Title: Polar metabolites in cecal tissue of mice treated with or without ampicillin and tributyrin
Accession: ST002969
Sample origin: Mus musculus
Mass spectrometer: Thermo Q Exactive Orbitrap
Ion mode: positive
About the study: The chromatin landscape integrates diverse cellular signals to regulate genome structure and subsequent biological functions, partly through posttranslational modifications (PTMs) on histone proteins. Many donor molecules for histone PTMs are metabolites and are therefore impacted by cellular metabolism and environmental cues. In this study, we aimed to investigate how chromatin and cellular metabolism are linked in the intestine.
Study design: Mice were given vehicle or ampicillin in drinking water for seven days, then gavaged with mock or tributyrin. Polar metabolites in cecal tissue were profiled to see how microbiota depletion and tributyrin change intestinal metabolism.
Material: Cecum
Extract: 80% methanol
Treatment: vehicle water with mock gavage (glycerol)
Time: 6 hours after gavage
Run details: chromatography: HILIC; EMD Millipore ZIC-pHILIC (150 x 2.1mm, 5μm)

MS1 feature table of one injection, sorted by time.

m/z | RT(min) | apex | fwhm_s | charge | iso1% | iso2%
519.127 | 16.10 | 4.5e4 | 13 | - | - | -
423.079 | 16.13 | 5.2e5 | 11 | 1 | 9 | -
234.025 | 16.13 | 2.1e5 | 15 | - | - | -
423.131 | 16.13 | 2.0e5 | 13 | - | - | -
277.139 | 16.13 | 1.1e5 | 17 | - | - | -
290.020 | 16.13 | 1.1e5 | 13 | - | - | -
213.040 | 16.13 | 9.6e4 | 13 | - | - | -
395.109 | 16.13 | 8.9e4 | 11 | - | - | -
315.106 | 16.13 | 3.9e4 | 10 | - | - | -
819.125 | 16.13 | 1.6e5 | 11 | 1 | 28 | 7
445.061 | 16.13 | 1.5e5 | 11 | 1 | 9 | -
634.115 | 16.13 | 1.2e5 | 11 | 1 | 14 | -
616.045 | 16.13 | 7.6e4 | 11 | 1 | 18 | -
841.107 | 16.13 | 7.3e4 | 13 | 1 | 28 | -
461.035 | 16.13 | 6.5e4 | 11 | - | - | -
661.164 | 16.13 | 6.3e4 | 13 | 1 | 25 | 9
483.046 | 16.13 | 4.4e4 | 11 | - | - | -
656.097 | 16.13 | 4.3e4 | 10 | - | - | -
559.107 | 16.13 | 4.1e4 | 11 | - | - | -
204.087 | 16.16 | 4.7e5 | 15 | 1 | 8 | -
262.140 | 16.16 | 2.9e5 | 21 | - | - | -
249.999 | 16.16 | 2.0e5 | 17 | - | - | -
253.122 | 16.16 | 1.3e5 | 87 | - | - | -
247.140 | 16.16 | 1.1e5 | 17 | - | - | -
214.099 | 16.16 | 1.1e5 | 56 | - | - | -
325.102 | 16.16 | 9.6e4 | 13 | - | - | -
126.055 | 16.16 | 8.0e4 | 248 | - | - | -
152.055 | 16.16 | 6.4e4 | 11 | - | - | -
231.988 | 16.16 | 5.3e4 | 15 | - | - | -
343.112 | 16.16 | 5.0e4 | 10 | - | - | -
422.036 | 16.16 | 4.4e4 | 15 | - | - | -
560.091 | 16.16 | 2.9e5 | 11 | 1 | 17 | 3
575.231 | 16.16 | 1.3e5 | 13 | 1 | 27 | 6
625.116 | 16.16 | 8.1e4 | 15 | 1 | 19 | 5
137.046 | 16.19 | 2.8e5 | 10 | - | - | -
301.152 | 16.19 | 2.4e5 | 17 | - | - | -
179.128 | 16.19 | 2.4e5 | 19 | 2 | 15 | -
100.039 | 16.19 | 1.1e5 | 188 | - | - | -
138.055 | 16.19 | 9.9e4 | 17 | - | - | -
296.098 | 16.19 | 8.5e4 | 17 | - | - | -
196.080 | 16.19 | 5.4e4 | 52 | - | - | -
215.094 | 16.19 | 4.7e4 | 60 | - | - | -
269.107 | 16.19 | 3.8e4 | 50 | - | - | -
450.128 | 16.20 | 4.5e5 | 15 | 1 | 17 | 3
615.155 | 16.20 | 1.6e5 | 15 | 1 | 22 | 6
564.098 | 16.20 | 1.0e5 | 10 | 1 | 15 | -
582.073 | 16.20 | 5.5e4 | 13 | 1 | 19 | -
447.172 | 16.20 | 5.0e4 | 15 | 1 | 19 | -
780.092 | 16.20 | 4.2e4 | 13 | 1 | 23 | -
192.032 | 16.22 | 5.0e5 | 21 | 1 | 6 | -
249.144 | 16.22 | 2.8e5 | 15 | 1 | 13 | -
276.155 | 16.22 | 2.4e5 | 15 | 1 | 15 | -
357.249 | 16.22 | 1.4e5 | 17 | - | - | -
324.059 | 16.22 | 1.3e5 | 15 | - | - | -
146.027 | 16.22 | 8.6e4 | 19 | - | - | -
292.114 | 16.22 | 7.3e4 | 13 | - | - | -
195.088 | 16.22 | 7.2e4 | 143 | - | - | -
206.066 | 16.22 | 6.3e4 | 11 | - | - | -
168.066 | 16.22 | 5.4e4 | 21 | - | - | -
261.144 | 16.22 | 4.7e4 | 17 | - | - | -
371.036 | 16.22 | 4.3e4 | 19 | - | - | -
278.087 | 16.22 | 4.2e4 | 11 | - | - | -
157.011 | 16.22 | 3.9e4 | 8 | - | - | -
130.123 | 16.22 | 3.8e4 | 21 | - | - | -
749.108 | 16.23 | 1.6e5 | 15 | 1 | 22 | 7
546.029 | 16.23 | 6.1e4 | 13 | 1 | 13 | -
771.090 | 16.23 | 5.2e4 | 13 | 1 | 20 | -
701.110 | 16.23 | 4.8e4 | 12 | 1 | 22 | -
100.076 | 16.25 | 5.8e5 | 105 | - | - | -
349.054 | 16.25 | 5.6e5 | 15 | 1 | 11 | -
175.144 | 16.25 | 4.7e5 | 19 | - | - | -
353.114 | 16.25 | 2.3e5 | 15 | 1 | 11 | -
196.040 | 16.25 | 1.8e5 | 19 | - | - | -
375.044 | 16.25 | 6.0e4 | 15 | - | - | -
330.058 | 16.25 | 4.5e4 | 12 | - | - | -
245.042 | 16.25 | 4.4e4 | 14 | - | - | -
263.143 | 16.25 | 3.8e4 | 15 | - | - | -
202.144 | 16.25 | 3.6e4 | 51 | - | - | -
569.056 | 16.26 | 1.3e5 | 25 | 1 | 15 | 4
494.081 | 16.26 | 7.4e4 | 12 | 1 | 10 | -
591.147 | 16.26 | 6.5e4 | 15 | 1 | 23 | -
697.101 | 16.26 | 4.6e4 | 13 | 1 | 24 | -
635.100 | 16.26 | 3.8e4 | 10 | - | - | -
220.004 | 16.29 | 8.9e4 | 25 | - | - | -
387.010 | 16.29 | 3.8e4 | 14 | - | - | -
204.123 | 16.29 | 3.8e4 | 13 | - | - | -
490.074 | 16.29 | 4.1e5 | 14 | 1 | 15 | 3
512.057 | 16.29 | 5.3e4 | 16 | - | - | -
710.075 | 16.29 | 4.3e4 | 19 | 1 | 23 | -
87.063 | 16.32 | 4.3e4 | 159 | - | - | -
325.092 | 16.32 | 4.0e4 | 17 | - | - | -
176.147 | 16.32 | 4.0e4 | 19 | - | - | -
216.159 | 16.32 | 3.9e4 | 50 | - | - | -
631.094 | 16.32 | 9.7e4 | 14 | 1 | 16 | -
689.211 | 16.32 | 7.0e4 | 19 | 1 | 29 | -
469.106 | 16.32 | 4.0e4 | 17 | 1 | 19 | -
293.171 | 16.35 | 1.0e5 | 19 | - | - | -
424.064 | 16.35 | 1.0e5 | 16 | - | - | -
330.073 | 16.35 | 4.1e4 | 27 | - | - | -
565.084 | 16.36 | 6.7e4 | 14 | - | - | -
